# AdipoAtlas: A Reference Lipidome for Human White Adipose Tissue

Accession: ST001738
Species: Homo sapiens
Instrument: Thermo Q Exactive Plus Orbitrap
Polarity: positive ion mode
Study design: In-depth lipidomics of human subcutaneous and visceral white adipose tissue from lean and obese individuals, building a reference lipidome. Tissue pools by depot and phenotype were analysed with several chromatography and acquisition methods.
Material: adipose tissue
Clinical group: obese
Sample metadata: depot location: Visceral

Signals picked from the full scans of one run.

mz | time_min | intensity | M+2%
548.347 | 0.57 | 2.7e5 | -
738.661 | 0.57 | 2.6e5 | -
838.749 | 0.57 | 2.0e5 | -
605.552 | 0.57 | 2.0e5 | -
881.759 | 0.57 | 1.8e5 | -
709.515 | 0.57 | 6.1e5 | -
429.355 | 0.57 | 5.7e5 | -
663.575 | 0.57 | 4.3e5 | -
888.801 | 0.57 | 3.8e5 | -
836.734 | 0.57 | 2.7e5 | -
829.707 | 0.57 | 2.6e5 | -
889.768 | 0.57 | 2.5e5 | -
416.360 | 0.58 | 1.5e6 | -
427.265 | 0.58 | 1.2e6 | -
425.288 | 0.58 | 9.6e5 | -
320.700 | 0.58 | 4.5e5 | -
618.546 | 0.58 | 4.4e5 | -
1108.846 | 0.59 | 1.2e6 | -
483.647 | 0.59 | 1.2e6 | -
521.657 | 0.59 | 9.7e5 | -
708.511 | 0.60 | 1.2e6 | -
516.441 | 0.61 | 2.1e6 | -
174.957 | 0.61 | 1.7e6 | -
566.551 | 0.61 | 1.3e6 | -
324.217 | 0.61 | 1.1e6 | -
447.383 | 0.62 | 2.3e6 | -
570.444 | 0.62 | 2.2e6 | -
419.315 | 0.62 | 1.9e6 | -
867.526 | 0.62 | 1.7e6 | -
354.300 | 0.62 | 1.6e6 | -
475.310 | 0.62 | 1.5e6 | -
583.377 | 0.62 | 1.5e6 | -
172.116 | 0.62 | 1.5e6 | -
226.180 | 0.62 | 1.5e6 | -
521.457 | 0.62 | 1.4e6 | -
564.397 | 0.62 | 1.4e6 | -
441.788 | 0.62 | 1.4e6 | -
417.337 | 0.62 | 1.3e6 | -
295.227 | 0.62 | 1.3e6 | -
550.556 | 0.62 | 1.3e6 | -
193.086 | 0.62 | 1.2e6 | -
383.331 | 0.62 | 1.2e6 | -
287.201 | 0.62 | 1.2e6 | -
425.317 | 0.62 | 1.2e6 | -
594.582 | 0.62 | 1.1e6 | -
409.310 | 0.62 | 1.1e6 | -
293.248 | 0.62 | 9.1e5 | -
924.802 | 0.63 | 2.4e6 | -
622.614 | 0.63 | 2.3e6 | -
566.412 | 0.63 | 2.2e6 | -
630.619 | 0.63 | 2.1e6 | -
322.295 | 0.63 | 2.0e6 | -
926.818 | 0.63 | 2.0e6 | -
606.544 | 0.63 | 1.9e6 | -
766.692 | 0.63 | 1.8e6 | -
890.781 | 0.63 | 1.8e6 | -
337.274 | 0.63 | 1.8e6 | -
928.834 | 0.63 | 1.7e6 | -
360.181 | 0.63 | 1.7e6 | -
805.707 | 0.63 | 1.7e6 | -
431.316 | 0.63 | 1.7e6 | -
892.797 | 0.63 | 1.6e6 | -
796.740 | 0.63 | 1.5e6 | -
836.771 | 0.63 | 1.5e6 | -
510.489 | 0.63 | 1.5e6 | -
628.603 | 0.63 | 1.5e6 | -
291.232 | 0.63 | 1.4e6 | -
349.237 | 0.63 | 1.3e6 | -
584.423 | 0.63 | 1.3e6 | -
443.352 | 0.63 | 1.3e6 | -
305.168 | 0.63 | 1.3e6 | -
816.708 | 0.63 | 1.2e6 | -
667.951 | 0.63 | 1.2e6 | -
935.644 | 0.63 | 1.2e6 | -
624.557 | 0.63 | 1.1e6 | -
586.439 | 0.63 | 1.1e6 | -
361.222 | 0.63 | 1.1e6 | -
522.525 | 0.63 | 1.0e6 | -
466.426 | 0.63 | 1.0e6 | -
422.311 | 0.63 | 9.7e5 | -
862.609 | 0.63 | 9.5e5 | -
601.519 | 0.63 | 2.1e6 | -
660.557 | 0.63 | 2.0e6 | -
662.573 | 0.63 | 1.9e6 | -
634.614 | 0.63 | 1.8e6 | -
311.258 | 0.63 | 1.8e6 | -
617.513 | 0.63 | 1.6e6 | -
289.216 | 0.63 | 1.6e6 | -
518.494 | 0.63 | 1.6e6 | -
341.269 | 0.63 | 1.5e6 | -
922.787 | 0.63 | 1.5e6 | -
930.849 | 0.63 | 1.5e6 | -
281.166 | 0.63 | 1.4e6 | -
764.676 | 0.63 | 1.4e6 | -
554.478 | 0.63 | 1.4e6 | -
658.541 | 0.63 | 1.3e6 | -
229.144 | 0.63 | 1.2e6 | -
366.373 | 0.63 | 1.1e6 | -
602.587 | 0.63 | 1.1e6 | -
251.201 | 0.63 | 1.0e6 | -
834.755 | 0.63 | 1.0e6 | -
548.301 | 0.63 | 9.3e5 | -
263.082 | 0.64 | 1.6e6 | -
269.248 | 0.64 | 1.5e6 | -
325.201 | 0.64 | 1.4e6 | -
547.472 | 0.64 | 1.2e6 | -
615.497 | 0.64 | 1.2e6 | -
321.243 | 0.64 | 1.0e6 | -
303.232 | 0.65 | 2.1e6 | -
292.285 | 0.65 | 2.1e6 | -
558.510 | 0.65 | 2.0e6 | -
239.128 | 0.65 | 1.9e6 | -
586.542 | 0.65 | 1.7e6 | -
197.038 | 0.65 | 1.6e6 | -
226.123 | 0.65 | 1.3e6 | -
197.117 | 0.65 | 1.3e6 | -
523.473 | 0.65 | 1.2e6 | -
293.211 | 0.65 | 1.1e6 | -
255.232 | 0.65 | 9.7e5 | -
277.180 | 0.66 | 2.3e6 | -
193.159 | 0.66 | 2.1e6 | -
211.054 | 0.66 | 2.1e6 | -
593.414 | 0.66 | 2.0e6 | -
237.185 | 0.66 | 2.0e6 | -
261.243 | 0.66 | 1.9e6 | -
235.169 | 0.66 | 1.7e6 | -
526.361 | 0.66 | 1.7e6 | -
934.640 | 0.66 | 1.7e6 | -
253.180 | 0.66 | 1.7e6 | -
551.504 | 0.66 | 1.4e6 | -
344.243 | 0.66 | 1.4e6 | -
443.335 | 0.66 | 1.4e6 | -
287.237 | 0.66 | 1.4e6 | -
179.027 | 0.66 | 1.4e6 | -
153.091 | 0.66 | 1.4e6 | -
191.180 | 0.66 | 1.3e6 | -
307.263 | 0.66 | 1.3e6 | -
487.324 | 0.66 | 1.3e6 | -
650.646 | 0.66 | 1.1e6 | -
267.196 | 0.66 | 1.1e6 | -
289.253 | 0.66 | 9.8e5 | -
725.468 | 0.66 | 9.7e5 | -
245.111 | 0.67 | 2.3e6 | -
372.275 | 0.67 | 2.3e6 | -
423.326 | 0.67 | 2.2e6 | -
244.191 | 0.67 | 2.2e6 | -
443.298 | 0.67 | 2.0e6 | -
364.342 | 0.67 | 1.8e6 | -
360.238 | 0.67 | 1.8e6 | -
227.212 | 0.67 | 1.7e6 | -
370.295 | 0.67 | 1.6e6 | -
151.112 | 0.67 | 1.5e6 | -
249.185 | 0.67 | 1.5e6 | -
342.300 | 0.67 | 1.5e6 | -
223.169 | 0.67 | 1.4e6 | -
429.319 | 0.67 | 1.3e6 | -
289.237 | 0.67 | 1.3e6 | -
200.201 | 0.67 | 1.3e6 | -
221.154 | 0.67 | 1.3e6 | -
890.817 | 0.67 | 1.2e6 | -
716.473 | 0.67 | 1.2e6 | -
175.148 | 0.67 | 1.2e6 | -
227.128 | 0.67 | 1.2e6 | -
466.338 | 0.67 | 1.2e6 | -
206.078 | 0.67 | 1.1e6 | -
337.314 | 0.67 | 1.1e6 | -
441.356 | 0.67 | 9.0e5 | -
249.206 | 0.68 | 2.3e6 | -
352.321 | 0.68 | 2.2e6 | -
378.322 | 0.68 | 2.1e6 | -
312.326 | 0.68 | 1.8e6 | -
169.122 | 0.68 | 1.7e6 | -
296.243 | 0.68 | 1.6e6 | -
223.133 | 0.68 | 1.5e6 | -
301.216 | 0.68 | 1.5e6 | -
428.366 | 0.68 | 1.5e6 | -
273.185 | 0.68 | 1.4e6 | -
194.085 | 0.68 | 1.4e6 | -
206.079 | 0.68 | 1.4e6 | -
521.336 | 0.68 | 1.3e6 | -
207.138 | 0.68 | 1.2e6 | -
860.771 | 0.68 | 1.2e6 | -
253.144 | 0.68 | 1.2e6 | -
510.364 | 0.68 | 1.2e6 | -
468.441 | 0.68 | 1.1e6 | -
322.238 | 0.68 | 1.1e6 | -
213.149 | 0.68 | 1.1e6 | -
256.264 | 0.68 | 1.1e6 | -
349.295 | 0.68 | 1.1e6 | -
305.211 | 0.68 | 1.0e6 | -
284.295 | 0.69 | 2.3e6 | -
281.139 | 0.69 | 2.3e6 | -
310.311 | 0.69 | 2.2e6 | -
172.097 | 0.69 | 2.2e6 | -
264.253 | 0.69 | 2.1e6 | -
211.133 | 0.69 | 2.1e6 | -
221.074 | 0.69 | 2.1e6 | -
225.149 | 0.69 | 2.1e6 | -
358.259 | 0.69 | 2.0e6 | -
414.322 | 0.69 | 2.0e6 | -
251.164 | 0.69 | 1.9e6 | -
180.059 | 0.69 | 1.8e6 | -
404.350 | 0.69 | 1.8e6 | -
195.138 | 0.69 | 1.7e6 | -
239.164 | 0.69 | 1.7e6 | -
155.107 | 0.69 | 1.6e6 | -
179.107 | 0.69 | 1.4e6 | -
457.277 | 0.69 | 1.3e6 | -
332.280 | 0.69 | 1.3e6 | -
322.259 | 0.69 | 1.3e6 | -
255.196 | 0.69 | 1.3e6 | -
225.160 | 0.69 | 1.2e6 | -
420.355 | 0.69 | 1.1e6 | -
331.002 | 0.69 | 9.8e5 | -
418.244 | 0.69 | 8.8e5 | -
289.154 | 0.69 | 2.3e6 | -
408.368 | 0.69 | 2.3e6 | -
612.307 | 0.69 | 2.2e6 | -
399.251 | 0.69 | 2.2e6 | -
376.306 | 0.69 | 2.1e6 | -
305.269 | 0.69 | 2.0e6 | -
354.337 | 0.69 | 1.9e6 | -
726.494 | 0.69 | 1.9e6 | -
196.118 | 0.69 | 1.9e6 | -
377.326 | 0.69 | 1.7e6 | -
333.264 | 0.69 | 1.6e6 | -
675.676 | 0.69 | 1.6e6 | -
256.227 | 0.69 | 1.5e6 | -
425.288 | 0.69 | 1.5e6 | -
209.074 | 0.69 | 1.4e6 | -
450.379 | 0.69 | 1.4e6 | -
400.306 | 0.69 | 1.4e6 | -
181.122 | 0.69 | 1.4e6 | -
185.117 | 0.69 | 1.3e6 | -
583.377 | 0.69 | 1.2e6 | -
315.157 | 0.69 | 1.2e6 | -
295.101 | 0.69 | 1.2e6 | -
433.387 | 0.69 | 1.1e6 | -
273.221 | 0.69 | 1.1e6 | -
200.128 | 0.69 | 1.1e6 | -
610.416 | 0.69 | 1.1e6 | -
399.272 | 0.70 | 1.7e6 | -
251.149 | 0.70 | 1.6e6 | -
245.115 | 0.70 | 1.6e6 | -
377.290 | 0.70 | 1.3e6 | -
490.216 | 0.70 | 1.2e6 | -
460.255 | 0.71 | 1.2e6 | -
294.264 | 0.71 | 1.1e6 | -
458.348 | 0.72 | 1.6e6 | -
178.107 | 0.72 | 1.3e6 | -
712.478 | 0.72 | 1.0e6 | -
363.311 | 0.73 | 2.0e6 | -
441.788 | 0.73 | 1.7e6 | -
300.199 | 0.73 | 1.5e6 | -
381.341 | 0.73 | 1.5e6 | -
331.217 | 0.73 | 1.1e6 | -
330.228 | 0.73 | 7.7e5 | -
452.395 | 0.74 | 2.2e6 | -
244.206 | 0.74 | 1.4e6 | -
155.118 | 0.75 | 1.2e6 | -
264.269 | 0.75 | 1.2e6 | -
165.114 | 0.75 | 9.2e5 | -
340.285 | 0.75 | 6.8e5 | -
510.400 | 0.76 | 2.3e6 | -
171.149 | 0.76 | 1.1e6 | -
250.178 | 0.76 | 8.6e5 | -
279.093 | 0.76 | 7.7e5 | -
272.258 | 0.76 | 7.7e5 | -
538.432 | 0.76 | 7.5e5 | -
250.253 | 0.76 | 6.7e5 | -
502.374 | 0.76 | 2.1e6 | -
280.264 | 0.76 | 1.5e6 | -
294.279 | 0.76 | 1.5e6 | -
268.212 | 0.76 | 1.4e6 | -
362.226 | 0.76 | 1.1e6 | -
509.468 | 0.76 | 1.1e6 | -
244.227 | 0.76 | 1.0e6 | -
200.165 | 0.76 | 9.6e5 | -
194.154 | 0.76 | 7.4e5 | -
217.162 | 0.76 | 7.2e5 | -
184.170 | 0.76 | 6.9e5 | -
273.167 | 0.77 | 1.8e6 | -
288.253 | 0.77 | 1.6e6 | -
384.082 | 0.77 | 1.6e6 | -
215.126 | 0.77 | 1.5e6 | -
488.358 | 0.77 | 1.4e6 | -
445.636 | 0.77 | 1.3e6 | -
328.285 | 0.77 | 9.1e5 | -
487.360 | 0.77 | 8.9e5 | -
316.285 | 0.77 | 8.7e5 | -
246.207 | 0.77 | 7.7e5 | -
156.102 | 0.77 | 7.4e5 | -
524.453 | 0.77 | 7.1e5 | -
531.351 | 0.77 | 7.0e5 | -
310.235 | 0.77 | 6.9e5 | -
818.723 | 0.77 | 6.3e5 | -
258.207 | 0.77 | 6.2e5 | -
179.143 | 0.77 | 4.9e5 | -
193.097 | 0.78 | 1.9e6 | -
226.165 | 0.78 | 1.7e6 | -
309.227 | 0.78 | 1.5e6 | -
245.100 | 0.78 | 1.4e6 | -
223.154 | 0.78 | 1.1e6 | -
606.352 | 0.78 | 1.0e6 | -
473.345 | 0.78 | 8.4e5 | -
510.437 | 0.78 | 8.4e5 | -
334.479 | 0.78 | 8.3e5 | -
526.863 | 0.78 | 8.1e5 | -
195.088 | 0.78 | 7.3e5 | -
326.305 | 0.78 | 7.2e5 | -
486.362 | 0.78 | 6.7e5 | -
870.755 | 0.78 | 6.2e5 | -
182.118 | 0.78 | 5.9e5 | -
442.338 | 0.78 | 5.1e5 | -
326.254 | 0.78 | 5.1e5 | -
554.427 | 0.79 | 2.2e6 | -
258.012 | 0.79 | 2.0e6 | -
532.385 | 0.79 | 1.7e6 | -
256.850 | 0.79 | 8.9e5 | -
198.149 | 0.79 | 7.1e5 | -
232.170 | 0.79 | 6.0e5 | -
202.098 | 0.79 | 5.5e5 | -
384.296 | 0.79 | 5.2e5 | -
324.217 | 0.79 | 4.4e5 | -
540.447 | 0.80 | 2.4e6 | -
247.181 | 0.80 | 1.8e6 | -
654.443 | 0.80 | 1.6e6 | -
205.039 | 0.80 | 1.5e6 | -
626.484 | 0.80 | 9.2e5 | -
554.463 | 0.80 | 8.1e5 | -
361.183 | 0.80 | 8.1e5 | -
519.461 | 0.80 | 6.6e5 | -
905.834 | 0.80 | 5.9e5 | -
598.489 | 0.80 | 5.9e5 | -
792.708 | 0.80 | 5.8e5 | -
228.160 | 0.80 | 5.4e5 | -
384.772 | 0.81 | 2.1e6 | -
191.023 | 0.81 | 1.8e6 | -
384.322 | 0.81 | 1.7e6 | -
351.243 | 0.81 | 1.2e6 | -
212.165 | 0.81 | 1.2e6 | -
666.492 | 0.81 | 1.1e6 | -
316.238 | 0.81 | 1.1e6 | -
231.120 | 0.81 | 9.4e5 | -
263.082 | 0.81 | 4.6e5 | -
249.065 | 0.82 | 1.7e6 | -
268.227 | 0.82 | 7.2e5 | -
189.052 | 0.82 | 5.4e5 | -
285.254 | 0.82 | 4.8e5 | -
670.510 | 0.82 | 9.3e5 | -
346.122 | 0.82 | 9.1e5 | -
190.108 | 0.82 | 6.7e5 | -
242.175 | 0.82 | 6.3e5 | -
184.133 | 0.82 | 5.4e5 | -
186.113 | 0.82 | 4.7e5 | -
380.209 | 0.83 | 2.0e6 | 39
590.427 | 0.83 | 1.7e6 | -
698.469 | 0.83 | 1.7e6 | -
576.411 | 0.83 | 1.4e6 | -
342.212 | 0.83 | 1.3e6 | -
584.474 | 0.83 | 1.1e6 | -
189.081 | 0.83 | 1.0e6 | -
181.072 | 0.83 | 7.3e5 | -
370.306 | 0.83 | 7.0e5 | -
372.322 | 0.83 | 7.0e5 | -
189.123 | 0.83 | 5.1e5 | -
419.315 | 0.83 | 4.8e5 | -
615.451 | 0.84 | 2.0e6 | -
204.113 | 0.84 | 1.9e6 | -
270.191 | 0.84 | 1.8e6 | -
556.304 | 0.84 | 1.7e6 | -
177.112 | 0.84 | 1.7e6 | -
796.549 | 0.84 | 1.6e6 | -
822.564 | 0.84 | 1.1e6 | -
824.580 | 0.84 | 9.1e5 | -
337.274 | 0.84 | 8.8e5 | -
574.314 | 0.84 | 8.6e5 | -
255.207 | 0.84 | 8.0e5 | -
643.482 | 0.84 | 7.7e5 | -
195.118 | 0.84 | 7.6e5 | -
361.274 | 0.84 | 7.6e5 | -
537.260 | 0.84 | 6.5e5 | -
398.342 | 0.84 | 6.0e5 | -
841.607 | 0.84 | 5.9e5 | -
840.575 | 0.84 | 5.4e5 | -
424.255 | 0.84 | 4.8e5 | -
196.170 | 0.84 | 4.6e5 | -
253.165 | 0.85 | 9.0e5 | -
813.576 | 0.85 | 6.1e5 | -
196.154 | 0.85 | 5.9e5 | -
456.244 | 0.85 | 4.3e5 | -
163.098 | 0.86 | 1.4e6 | -
330.228 | 0.86 | 5.9e5 | -
371.290 | 0.86 | 4.4e5 | -
634.453 | 0.87 | 1.8e6 | -
642.479 | 0.87 | 1.8e6 | -
279.144 | 0.87 | 1.2e6 | -
543.430 | 0.87 | 1.1e6 | -
800.580 | 0.87 | 1.0e6 | -
532.304 | 0.87 | 8.9e5 | -
